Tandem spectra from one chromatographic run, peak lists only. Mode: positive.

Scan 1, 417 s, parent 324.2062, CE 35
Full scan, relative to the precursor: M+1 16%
268.169 <1.00>

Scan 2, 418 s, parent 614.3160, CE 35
486.051 <0.16>; 496.785 <0.17>; 534.722 <0.14>; 562.874 <0.13>; 568.402 <0.25>; 570.668 <0.24>; 572.967 <0.14>; 595.792 <0.38>; 597.268 <0.38>; 605.134 <1.00>

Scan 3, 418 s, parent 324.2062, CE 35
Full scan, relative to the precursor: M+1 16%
268.181 <0.95>; 269.169 <1.00>

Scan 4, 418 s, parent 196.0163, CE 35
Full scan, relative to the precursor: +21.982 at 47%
109.958 <0.04>; 137.146 <0.03>; 137.998 <0.91>; 139.062 <0.14>; 151.016 <0.07>; 151.875 <0.06>; 154.880 <1.00>; 163.051 <0.03>; 172.791 <0.05>; 178.042 <0.10>

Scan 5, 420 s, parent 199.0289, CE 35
68.981 <0.12>; 81.060 <0.10>; 83.039 <0.25>; 92.991 <0.11>; 95.077 <0.11>; 97.016 <0.23>; 107.031 <0.11>; 111.090 <0.19>; 121.091 <0.17>; 157.949 <1.00>

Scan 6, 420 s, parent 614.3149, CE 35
355.290 <0.40>; 386.389 <0.21>; 443.389 <0.68>; 549.486 <0.55>; 567.725 <0.48>; 568.993 <0.28>; 571.810 <0.28>; 595.964 <1.00>; 597.013 <1.00>; 605.381 <0.67>

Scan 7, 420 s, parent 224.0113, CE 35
153.115 <0.11>; 164.986 <0.07>; 178.216 <0.08>; 182.998 <1.00>; 193.150 <0.09>; 196.132 <0.11>; 202.801 <0.06>; 206.092 <0.16>; 207.101 <0.55>; 208.058 <0.26>

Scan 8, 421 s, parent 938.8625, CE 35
417.289 <0.28>; 429.410 <0.27>; 431.328 <1.00>; 451.178 <0.13>; 685.455 <0.15>; 840.597 <0.26>; 903.467 <0.14>; 922.249 <0.24>

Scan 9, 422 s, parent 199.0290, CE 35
69.019 <0.16>; 80.954 <0.13>; 83.066 <0.22>; 94.999 <0.15>; 96.994 <0.23>; 100.035 <0.11>; 107.097 <0.16>; 111.006 <0.19>; 121.013 <0.15>; 157.933 <1.00>

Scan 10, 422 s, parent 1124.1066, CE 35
332.071 <0.16>; 759.235 <0.22>; 766.265 <0.39>; 779.545 <0.14>; 879.911 <0.51>; 890.966 <0.29>; 991.186 <1.00>; 992.168 <0.53>; 993.010 <0.48>; 1007.308 <0.27>

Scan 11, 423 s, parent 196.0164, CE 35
137.972 <1.00>; 139.063 <0.16>; 151.102 <0.05>; 151.951 <0.06>; 155.021 <0.82>; 167.136 <0.06>; 178.113 <0.10>

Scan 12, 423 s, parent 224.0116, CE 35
165.135 <0.04>; 177.117 <0.05>; 178.099 <0.08>; 182.947 <1.00>; 195.198 <0.07>; 196.169 <0.04>; 200.782 <0.05>; 203.120 <0.06>; 207.156 <0.42>; 208.096 <0.35>

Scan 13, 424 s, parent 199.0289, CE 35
68.979 <0.16>; 81.033 <0.17>; 83.067 <0.31>; 92.979 <0.12>; 95.091 <0.16>; 96.953 <0.32>; 99.994 <0.11>; 107.084 <0.16>; 121.032 <0.14>; 157.907 <1.00>

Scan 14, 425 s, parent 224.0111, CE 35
151.977 <0.07>; 153.074 <0.09>; 165.176 <0.12>; 178.085 <0.05>; 182.885 <1.00>; 194.929 <0.13>; 196.117 <0.09>; 206.090 <0.15>; 207.002 <0.45>; 208.170 <0.30>

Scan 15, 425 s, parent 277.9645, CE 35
206.091 <0.05>; 232.135 <0.04>; 235.181 <1.00>; 236.267 <0.12>; 237.005 <0.26>; 259.178 <0.05>; 260.049 <0.09>

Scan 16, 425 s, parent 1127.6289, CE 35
1043.572 <0.74>; 1102.530 <1.00>

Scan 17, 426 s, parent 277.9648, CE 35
231.138 <0.04>; 235.164 <1.00>; 237.108 <0.29>; 250.063 <0.03>; 259.299 <0.05>; 260.055 <0.10>

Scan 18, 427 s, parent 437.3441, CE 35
149.179 <0.07>; 379.027 <0.04>; 390.914 <0.20>; 392.169 <1.00>; 396.285 <0.05>; 398.071 <0.04>; 419.136 <0.19>; 428.273 <0.08>; 429.310 <0.05>; 432.527 <0.10>

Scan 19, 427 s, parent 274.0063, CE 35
130.152 <0.15>; 189.090 <0.16>; 215.166 <0.17>; 228.194 <0.37>; 230.165 <0.16>; 231.290 <0.18>; 233.028 <1.00>; 255.173 <0.71>; 256.108 <0.73>; 257.120 <0.15>

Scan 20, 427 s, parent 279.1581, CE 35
148.990 <0.76>; 166.987 <0.96>; 201.178 <0.06>; 204.952 <1.00>; 232.819 <0.16>; 234.228 <0.07>; 238.047 <0.44>; 253.044 <0.09>; 258.719 <0.08>; 260.731 <0.28>

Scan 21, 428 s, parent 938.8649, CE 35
417.300 <1.00>; 431.299 <0.29>; 442.355 <0.33>; 699.744 <0.76>; 860.085 <0.31>; 893.885 <0.28>; 929.494 <0.50>

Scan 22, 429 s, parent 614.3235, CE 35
207.225 <0.35>; 355.236 <0.38>; 582.029 <0.84>; 590.811 <0.54>; 591.558 <0.53>; 596.103 <0.56>; 596.709 <1.00>; 597.950 <0.46>; 601.409 <0.36>; 610.869 <0.67>

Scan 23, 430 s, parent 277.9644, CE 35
232.100 <0.09>; 235.258 <1.00>; 237.084 <0.42>; 250.029 <0.05>; 254.973 <0.05>; 256.839 <0.06>; 259.217 <0.13>; 260.031 <0.11>; 263.268 <0.05>; 265.953 <0.05>

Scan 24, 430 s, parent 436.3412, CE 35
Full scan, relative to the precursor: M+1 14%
148.974 <0.08>; 262.983 <0.16>; 308.117 <0.10>; 391.419 <0.73>; 392.208 <1.00>; 393.933 <0.09>; 395.128 <0.11>; 396.144 <0.19>; 419.006 <0.13>; 419.886 <0.08>

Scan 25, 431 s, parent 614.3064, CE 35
521.011 <0.30>; 550.321 <0.76>; 554.687 <0.61>; 561.788 <0.27>; 570.872 <0.51>; 574.174 <0.51>; 591.822 <0.73>; 595.519 <0.61>; 596.545 <0.46>; 599.843 <1.00>

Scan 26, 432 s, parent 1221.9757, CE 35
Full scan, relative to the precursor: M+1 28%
745.849 <0.04>; 778.029 <0.05>; 878.204 <0.26>; 890.008 <0.14>; 958.053 <0.04>; 978.015 <0.28>; 979.204 <0.05>; 990.295 <0.54>; 1090.114 <1.00>; 1091.313 <0.04>

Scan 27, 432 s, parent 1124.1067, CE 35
781.012 <0.07>; 867.082 <0.06>; 890.960 <0.52>; 992.292 <1.00>

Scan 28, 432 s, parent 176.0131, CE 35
130.009 <0.17>; 133.082 <0.06>; 134.107 <0.06>; 134.957 <0.55>; 146.823 <0.04>; 148.019 <0.17>; 153.010 <0.08>; 157.946 <1.00>

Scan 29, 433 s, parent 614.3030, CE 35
411.149 <0.37>; 524.825 <0.15>; 533.994 <0.23>; 567.720 <0.16>; 568.644 <0.24>; 569.915 <0.18>; 572.978 <0.50>; 581.388 <0.27>; 593.263 <0.22>; 596.161 <1.00>

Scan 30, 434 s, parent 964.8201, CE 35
831.950 <0.69>; 850.677 <0.55>; 902.246 <0.20>; 919.840 <0.29>; 946.534 <0.37>; 949.917 <0.10>; 963.034 <1.00>

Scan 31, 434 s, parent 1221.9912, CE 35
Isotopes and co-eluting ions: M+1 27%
666.191 <0.05>; 766.236 <0.05>; 778.213 <0.06>; 878.102 <0.17>; 890.176 <0.14>; 978.231 <0.14>; 990.246 <0.39>; 1070.042 <0.05>; 1090.133 <1.00>; 1091.388 <0.07>

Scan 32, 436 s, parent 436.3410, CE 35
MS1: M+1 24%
148.977 <0.04>; 278.857 <0.05>; 391.123 <1.00>; 395.025 <0.04>; 417.911 <0.05>

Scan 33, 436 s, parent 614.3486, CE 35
383.008 <0.16>; 503.526 <0.32>; 551.809 <0.37>; 564.327 <0.20>; 568.110 <0.61>; 569.823 <0.38>; 595.585 <0.56>; 600.934 <0.33>; 604.433 <0.63>; 606.116 <1.00>

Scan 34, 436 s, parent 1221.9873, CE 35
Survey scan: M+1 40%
766.212 <0.09>; 778.213 <0.12>; 858.161 <0.07>; 866.060 <0.07>; 878.305 <0.16>; 890.179 <0.14>; 978.103 <0.26>; 990.294 <0.64>; 1090.078 <1.00>; 1091.252 <0.08>

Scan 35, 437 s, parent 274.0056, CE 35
191.140 <0.15>; 203.211 <0.10>; 228.045 <0.19>; 231.133 <0.09>; 232.819 <1.00>; 246.005 <0.13>; 250.856 <0.26>; 255.128 <0.40>; 256.000 <0.68>; 260.179 <0.12>

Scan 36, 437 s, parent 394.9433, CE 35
285.323 <0.22>; 292.935 <0.50>; 336.406 <0.20>; 339.112 <0.63>; 348.302 <0.33>; 349.221 <0.39>; 350.252 <0.31>; 353.974 <0.35>; 374.325 <0.24>; 377.310 <1.00>

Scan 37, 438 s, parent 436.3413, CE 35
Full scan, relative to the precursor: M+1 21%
148.984 <0.06>; 390.293 <0.08>; 391.174 <1.00>; 418.040 <0.03>

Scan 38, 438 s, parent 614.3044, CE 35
480.353 <0.08>; 552.870 <0.22>; 554.995 <0.18>; 559.621 <0.24>; 566.955 <0.22>; 567.938 <0.33>; 573.198 <0.45>; 590.186 <0.40>; 596.148 <1.00>; 597.483 <0.22>

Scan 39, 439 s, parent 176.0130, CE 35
129.889 <0.14>; 133.078 <0.04>; 134.026 <0.10>; 134.919 <0.36>; 148.032 <0.19>; 152.849 <0.11>; 158.002 <1.00>

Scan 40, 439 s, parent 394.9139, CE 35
240.149 <0.29>; 265.008 <0.40>; 283.037 <0.71>; 315.266 <0.69>; 333.919 <0.28>; 339.004 <0.56>; 349.206 <1.00>; 354.025 <0.32>; 375.943 <0.33>; 377.173 <0.73>

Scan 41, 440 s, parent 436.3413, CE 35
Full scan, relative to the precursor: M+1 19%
148.910 <0.05>; 279.075 <0.03>; 371.857 <0.03>; 391.229 <1.00>; 395.163 <0.05>

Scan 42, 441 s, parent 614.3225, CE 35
481.502 <0.74>; 499.934 <1.00>; 521.201 <0.62>; 554.126 <0.46>; 568.132 <0.74>; 573.008 <0.35>; 579.150 <0.38>; 579.883 <0.58>; 592.873 <0.41>; 605.105 <0.53>

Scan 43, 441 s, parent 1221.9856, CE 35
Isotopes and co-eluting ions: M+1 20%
766.042 <0.06>; 777.996 <0.06>; 866.045 <0.06>; 878.302 <0.16>; 889.968 <0.07>; 978.135 <0.15>; 990.146 <0.55>; 991.204 <0.08>; 1070.150 <0.06>; 1090.201 <1.00>

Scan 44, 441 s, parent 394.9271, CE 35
151.196 <0.33>; 217.011 <0.29>; 265.134 <0.64>; 282.803 <0.54>; 306.307 <0.29>; 339.132 <0.49>; 353.172 <0.97>; 353.914 <0.33>; 376.317 <0.79>; 377.087 <1.00>

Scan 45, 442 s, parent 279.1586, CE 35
148.993 <0.62>; 166.875 <0.87>; 201.070 <0.08>; 204.790 <1.00>; 207.056 <0.08>; 232.995 <0.26>; 235.091 <0.09>; 238.092 <0.29>; 251.130 <0.13>; 261.026 <0.49>

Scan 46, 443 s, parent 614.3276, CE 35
468.211 <0.76>; 535.165 <0.36>; 536.145 <0.87>; 559.642 <0.48>; 565.933 <0.36>; 567.891 <1.00>; 573.241 <0.41>; 595.741 <0.70>; 596.968 <0.76>; 606.669 <0.39>

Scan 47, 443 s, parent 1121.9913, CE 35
575.308 <0.03>; 666.157 <0.06>; 778.264 <0.15>; 790.140 <0.06>; 878.219 <0.20>; 890.171 <0.38>; 970.115 <0.04>; 990.204 <1.00>; 991.263 <0.21>

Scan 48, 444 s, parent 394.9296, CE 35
265.228 <0.43>; 339.281 <1.00>; 348.109 <0.33>; 349.237 <0.56>; 353.428 <0.57>; 363.341 <0.33>; 364.857 <0.63>; 371.196 <0.45>; 376.835 <0.69>; 380.058 <0.30>

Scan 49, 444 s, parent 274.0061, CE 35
145.146 <0.06>; 162.157 <0.06>; 170.089 <0.08>; 197.006 <0.11>; 201.969 <0.18>; 211.170 <0.07>; 228.202 <0.30>; 233.063 <1.00>; 238.218 <0.06>; 256.273 <0.41>

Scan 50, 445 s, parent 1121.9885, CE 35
665.988 <0.10>; 679.127 <0.04>; 778.362 <0.09>; 779.222 <0.06>; 790.190 <0.04>; 878.234 <0.26>; 879.119 <0.20>; 890.072 <0.21>; 990.151 <1.00>; 991.297 <0.08>

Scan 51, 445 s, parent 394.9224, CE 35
264.921 <0.68>; 293.113 <1.00>; 348.045 <0.55>; 349.352 <0.74>; 366.298 <0.54>; 376.099 <0.67>; 376.998 <0.38>; 381.893 <0.40>; 383.007 <0.33>; 386.005 <0.38>

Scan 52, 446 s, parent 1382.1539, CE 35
1366.121 <1.00>

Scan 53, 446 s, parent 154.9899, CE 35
113.856 <1.00>

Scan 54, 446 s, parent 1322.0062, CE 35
866.173 <0.12>; 878.028 <0.21>; 879.191 <0.09>; 978.069 <0.32>; 990.188 <0.27>; 1078.085 <0.17>; 1090.205 <0.85>; 1091.130 <0.05>; 1190.193 <1.00>; 1191.371 <0.09>

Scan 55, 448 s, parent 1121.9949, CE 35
567.150 <0.08>; 678.113 <0.06>; 767.145 <0.06>; 778.248 <0.21>; 789.937 <0.09>; 878.050 <0.40>; 879.185 <0.10>; 890.193 <0.37>; 990.164 <1.00>; 991.153 <0.20>

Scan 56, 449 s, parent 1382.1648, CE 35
1362.042 <1.00>

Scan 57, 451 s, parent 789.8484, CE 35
743.829 <0.31>; 752.860 <0.78>; 771.795 <0.23>; 777.803 <1.00>

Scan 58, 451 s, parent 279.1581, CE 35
148.954 <0.42>; 166.990 <0.65>; 201.141 <0.05>; 204.979 <1.00>; 214.948 <0.05>; 232.987 <0.19>; 238.088 <0.32>; 243.178 <0.05>; 251.151 <0.05>; 261.120 <0.34>

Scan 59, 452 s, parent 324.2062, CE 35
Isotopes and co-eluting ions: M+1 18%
268.175 <1.00>

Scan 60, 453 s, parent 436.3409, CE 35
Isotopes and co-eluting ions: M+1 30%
363.671 <0.05>; 384.773 <0.03>; 391.150 <0.21>; 392.175 <1.00>; 396.038 <0.16>; 419.176 <0.07>; 428.867 <0.05>; 431.395 <0.05>

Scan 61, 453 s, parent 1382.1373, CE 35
1333.595 <1.00>

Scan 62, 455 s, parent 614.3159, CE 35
477.903 <0.55>; 497.346 <0.60>; 512.289 <0.45>; 571.032 <0.47>; 572.944 <0.59>; 573.677 <0.47>; 581.765 <0.42>; 590.484 <1.00>; 604.942 <0.67>; 610.802 <0.83>

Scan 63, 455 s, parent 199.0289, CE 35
69.005 <0.14>; 80.921 <0.14>; 83.017 <0.31>; 93.005 <0.16>; 95.122 <0.13>; 97.026 <0.33>; 106.971 <0.15>; 111.084 <0.21>; 121.021 <0.15>; 157.928 <1.00>

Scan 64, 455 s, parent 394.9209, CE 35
264.831 <0.40>; 292.953 <0.38>; 310.831 <0.34>; 339.141 <0.68>; 348.717 <0.65>; 351.396 <0.28>; 353.843 <1.00>; 372.948 <0.30>; 377.155 <0.38>; 386.749 <0.58>

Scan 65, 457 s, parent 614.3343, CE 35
536.785 <0.33>; 549.973 <1.00>; 553.878 <0.41>; 570.128 <0.36>; 572.912 <0.48>; 585.455 <0.39>; 595.497 <0.41>; 597.203 <0.34>; 599.608 <0.48>; 612.133 <0.50>

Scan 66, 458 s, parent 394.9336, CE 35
250.931 <0.41>; 265.306 <0.60>; 283.089 <0.63>; 293.179 <0.66>; 338.996 <0.44>; 349.064 <0.55>; 352.962 <0.42>; 354.099 <0.48>; 374.029 <0.45>; 377.151 <1.00>

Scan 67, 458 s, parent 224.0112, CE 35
152.077 <0.17>; 153.114 <0.09>; 164.972 <0.08>; 177.980 <0.09>; 180.048 <0.08>; 182.815 <1.00>; 201.081 <0.12>; 206.105 <0.15>; 207.051 <0.58>; 208.121 <0.54>

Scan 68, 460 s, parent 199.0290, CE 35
69.056 <0.14>; 82.958 <0.39>; 93.018 <0.18>; 95.046 <0.21>; 97.058 <0.34>; 100.121 <0.13>; 107.093 <0.20>; 111.016 <0.18>; 121.058 <0.21>; 157.947 <1.00>

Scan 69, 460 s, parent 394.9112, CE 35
148.915 <0.57>; 173.205 <0.45>; 255.126 <0.40>; 265.035 <0.45>; 281.191 <0.35>; 339.094 <0.34>; 348.941 <0.94>; 353.948 <0.98>; 371.840 <1.00>; 377.240 <0.60>

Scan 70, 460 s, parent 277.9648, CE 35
219.021 <0.05>; 231.186 <0.05>; 231.941 <0.05>; 235.218 <1.00>; 237.064 <0.29>; 249.947 <0.05>; 259.290 <0.06>; 260.137 <0.11>

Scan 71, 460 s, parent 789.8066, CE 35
659.307 <0.93>; 746.467 <1.00>

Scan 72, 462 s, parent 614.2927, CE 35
457.451 <0.27>; 555.006 <0.82>; 556.021 <0.42>; 571.859 <0.36>; 575.085 <0.86>; 592.031 <0.84>; 592.802 <1.00>; 600.469 <0.31>; 603.043 <0.65>; 604.992 <0.36>

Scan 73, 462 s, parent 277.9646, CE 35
221.108 <0.04>; 235.176 <1.00>; 237.041 <0.19>; 259.193 <0.07>; 259.874 <0.11>

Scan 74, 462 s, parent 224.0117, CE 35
153.089 <0.16>; 177.041 <0.11>; 178.067 <0.08>; 182.943 <1.00>; 195.195 <0.10>; 205.017 <0.14>; 206.060 <0.17>; 207.129 <0.58>; 208.102 <0.39>; 210.107 <0.07>

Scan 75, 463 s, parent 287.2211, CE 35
124.988 <0.33>; 187.157 <0.29>; 199.017 <0.35>; 203.103 <0.85>; 214.893 <0.20>; 223.016 <0.42>; 225.069 <0.92>; 246.028 <0.29>; 259.038 <0.21>; 269.240 <1.00>

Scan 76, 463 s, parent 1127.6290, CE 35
996.291 <1.00>

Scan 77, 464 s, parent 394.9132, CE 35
265.122 <0.54>; 311.118 <0.63>; 313.139 <0.44>; 338.971 <0.60>; 350.734 <0.70>; 353.910 <0.82>; 371.888 <1.00>; 376.219 <0.38>; 377.076 <0.51>; 385.804 <0.48>

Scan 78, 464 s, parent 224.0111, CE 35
152.036 <0.06>; 152.960 <0.07>; 163.163 <0.05>; 177.888 <0.09>; 182.938 <1.00>; 200.915 <0.06>; 206.168 <0.16>; 207.179 <0.35>; 208.128 <0.36>; 209.173 <0.14>

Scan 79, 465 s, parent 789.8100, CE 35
630.357 <0.23>; 714.331 <0.28>; 743.437 <0.20>; 746.711 <0.15>; 767.954 <0.19>; 771.736 <1.00>

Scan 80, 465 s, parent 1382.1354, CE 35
1284.938 <1.00>; 1367.529 <0.26>

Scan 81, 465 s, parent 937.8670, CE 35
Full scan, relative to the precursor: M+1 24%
417.453 <0.41>; 685.619 <0.23>; 909.614 <0.85>; 920.678 <0.42>; 926.343 <1.00>; 934.175 <0.14>

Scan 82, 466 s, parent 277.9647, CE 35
231.120 <0.08>; 232.117 <0.06>; 235.190 <1.00>; 236.189 <0.21>; 237.054 <0.36>; 250.004 <0.06>; 259.729 <0.23>

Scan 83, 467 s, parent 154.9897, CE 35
113.870 <1.00>

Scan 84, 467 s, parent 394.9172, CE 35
169.075 <0.26>; 259.074 <0.18>; 264.203 <0.17>; 283.323 <0.21>; 327.159 <0.20>; 339.162 <0.24>; 351.018 <0.33>; 353.746 <1.00>; 373.964 <0.76>; 377.099 <0.35>

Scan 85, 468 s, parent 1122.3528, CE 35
678.218 <0.11>; 778.135 <0.12>; 779.077 <0.08>; 790.194 <0.13>; 878.129 <0.15>; 879.305 <0.09>; 890.257 <0.38>; 891.340 <0.06>; 990.197 <1.00>; 991.205 <0.20>

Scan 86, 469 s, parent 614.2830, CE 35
479.897 <0.19>; 521.398 <0.19>; 534.648 <0.21>; 546.593 <0.18>; 567.984 <0.29>; 579.063 <0.18>; 586.314 <0.15>; 595.097 <0.15>; 604.505 <0.19>; 605.755 <1.00>

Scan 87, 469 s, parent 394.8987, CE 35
265.102 <1.00>; 283.206 <0.24>; 310.273 <0.15>; 339.069 <0.30>; 354.204 <0.17>; 365.156 <0.19>; 371.260 <0.34>; 377.097 <0.48>; 379.047 <0.23>; 385.455 <0.13>

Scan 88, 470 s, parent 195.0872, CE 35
110.142 <0.04>; 133.031 <0.04>; 138.087 <1.00>; 151.083 <0.05>; 153.897 <0.05>; 167.065 <0.04>; 177.110 <0.20>

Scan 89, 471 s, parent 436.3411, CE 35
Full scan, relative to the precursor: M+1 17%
391.016 <1.00>; 395.065 <0.03>

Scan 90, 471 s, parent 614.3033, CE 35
567.453 <0.47>; 568.903 <0.36>; 572.838 <0.25>; 576.160 <0.21>; 578.108 <0.23>; 588.965 <0.20>; 591.212 <0.19>; 597.195 <0.56>; 598.133 <0.65>; 604.759 <1.00>

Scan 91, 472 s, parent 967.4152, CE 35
882.416 <0.49>; 909.134 <0.71>; 947.542 <1.00>; 948.732 <0.87>

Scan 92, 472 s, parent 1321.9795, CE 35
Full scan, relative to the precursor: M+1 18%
778.159 <0.08>; 858.174 <0.07>; 878.087 <0.15>; 978.156 <0.39>; 990.154 <0.25>; 1078.231 <0.30>; 1079.082 <0.06>; 1089.704 <0.07>; 1090.332 <0.68>; 1190.186 <1.00>

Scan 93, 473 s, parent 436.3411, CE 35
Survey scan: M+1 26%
149.062 <0.04>; 391.010 <1.00>; 395.103 <0.03>

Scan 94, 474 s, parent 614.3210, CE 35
352.312 <0.22>; 553.051 <0.29>; 572.712 <0.37>; 577.895 <0.19>; 578.766 <0.26>; 593.300 <0.46>; 595.784 <0.50>; 597.263 <0.77>; 601.139 <1.00>; 610.578 <0.23>

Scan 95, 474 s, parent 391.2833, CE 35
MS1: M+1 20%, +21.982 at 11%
148.996 <1.00>; 150.087 <0.32>; 167.011 <0.19>; 168.083 <0.17>; 261.759 <0.08>; 279.039 <0.09>; 280.171 <0.39>; 350.736 <0.08>; 370.828 <0.12>; 374.035 <0.18>

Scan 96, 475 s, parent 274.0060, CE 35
217.001 <0.12>; 230.267 <0.11>; 232.046 <0.22>; 232.873 <1.00>; 246.053 <0.11>; 250.965 <0.43>; 255.241 <0.75>; 256.079 <0.48>; 257.086 <0.12>; 265.051 <0.10>

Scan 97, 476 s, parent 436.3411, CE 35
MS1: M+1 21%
149.047 <0.03>; 278.967 <0.04>; 390.974 <1.00>

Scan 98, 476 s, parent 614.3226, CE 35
517.602 <0.54>; 520.058 <0.29>; 551.475 <0.24>; 557.363 <0.40>; 558.559 <0.15>; 568.190 <1.00>; 570.834 <0.26>; 578.547 <0.44>; 595.838 <0.73>; 597.253 <0.26>

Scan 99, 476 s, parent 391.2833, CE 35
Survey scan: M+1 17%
148.976 <1.00>; 150.006 <0.34>; 167.066 <0.35>; 168.024 <0.15>; 261.006 <0.07>; 278.701 <0.07>; 280.056 <0.17>; 345.963 <0.12>; 350.906 <0.12>; 373.977 <0.07>

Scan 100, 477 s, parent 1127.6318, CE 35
896.054 <1.00>

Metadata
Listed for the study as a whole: Petroselinum crispum, blank sample
MS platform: LTQ-FT (Thermo Fisher Scientific)
Run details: treatment: cultivation shelf grown; cultivar: Paramount; organism: Petroselinum crispum; tissue: root
Title: LC-MS analysis of parsley
Accession: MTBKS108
